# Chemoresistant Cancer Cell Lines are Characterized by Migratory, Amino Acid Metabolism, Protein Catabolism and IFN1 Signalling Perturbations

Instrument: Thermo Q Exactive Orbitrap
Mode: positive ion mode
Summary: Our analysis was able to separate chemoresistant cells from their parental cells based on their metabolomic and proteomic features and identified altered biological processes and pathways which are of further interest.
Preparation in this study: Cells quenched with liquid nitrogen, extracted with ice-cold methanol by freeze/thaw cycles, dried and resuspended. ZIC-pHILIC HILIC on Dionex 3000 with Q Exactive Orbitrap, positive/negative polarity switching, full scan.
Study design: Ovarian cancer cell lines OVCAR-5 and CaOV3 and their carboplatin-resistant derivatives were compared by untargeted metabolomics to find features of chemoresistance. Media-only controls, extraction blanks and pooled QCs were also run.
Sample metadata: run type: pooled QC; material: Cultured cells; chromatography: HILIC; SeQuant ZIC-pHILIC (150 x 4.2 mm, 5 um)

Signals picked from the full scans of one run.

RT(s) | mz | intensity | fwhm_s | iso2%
1067 | 194.8859 | 3.6e6 | 243 | -
1067 | 415.7766 | 2.0e6 | 206 | -
1072 | 100.1122 | 9.7e5 | 18 | -
1073 | 145.0017 | 1.8e6 | 9 | -
1073 | 144.9666 | 1.4e6 | 3 | -
1073 | 146.9898 | 9.4e5 | 89 | -
1073 | 417.7748 | 8.2e5 | 26 | -
1076 | 162.8995 | 1.1e6 | 68 | -
1077 | 249.0716 | 8.4e5 | 10 | -
1078 | 137.0623 | 2.0e6 | 31 | -
1079 | 174.8960 | 1.0e6 | 58 | -
1080 | 139.0776 | 9.3e5 | 23 | -
1084 | 433.9329 | 9.8e5 | 114 | -
1085 | 413.7778 | 3.0e6 | 198 | -
1086 | 918.3072 | 8.1e5 | 6 | -
1087 | 375.2230 | 1.7e6 | 12 | -
1088 | 137.0521 | 2.8e6 | 12 | -
1088 | 137.0852 | 2.3e6 | 26 | -
1088 | 144.9617 | 2.0e6 | 7 | -
1088 | 144.9978 | 1.6e6 | 37 | -
1088 | 137.0930 | 1.5e6 | 14 | -
1089 | 188.1157 | 1.8e6 | 14 | -
1089 | 212.8519 | 8.1e5 | 56 | -
1090 | 411.1890 | 1.5e6 | 74 | -
1090 | 360.8137 | 8.5e5 | 46 | -
1091 | 298.8134 | 1.5e6 | 55 | -
1091 | 540.7438 | 8.9e5 | 43 | -
1092 | 137.1145 | 1.1e6 | 35 | -
1092 | 261.0232 | 8.7e5 | 46 | -
1093 | 96.9279 | 3.5e6 | 31 | -
1093 | 137.0819 | 3.2e6 | 146 | -
1093 | 360.2383 | 1.2e6 | 20 | -
1094 | 378.7858 | 1.5e6 | 39 | -
1095 | 316.7853 | 1.3e6 | 36 | -
1097 | 717.4671 | 3.1e6 | 81 | -
1097 | 265.1312 | 2.3e6 | 59 | -
1097 | 478.7424 | 9.4e5 | 32 | -
1097 | 414.7427 | 8.5e5 | 39 | -
1098 | 138.9195 | 2.8e6 | 55 | -
1098 | 738.6568 | 1.1e6 | 27 | -
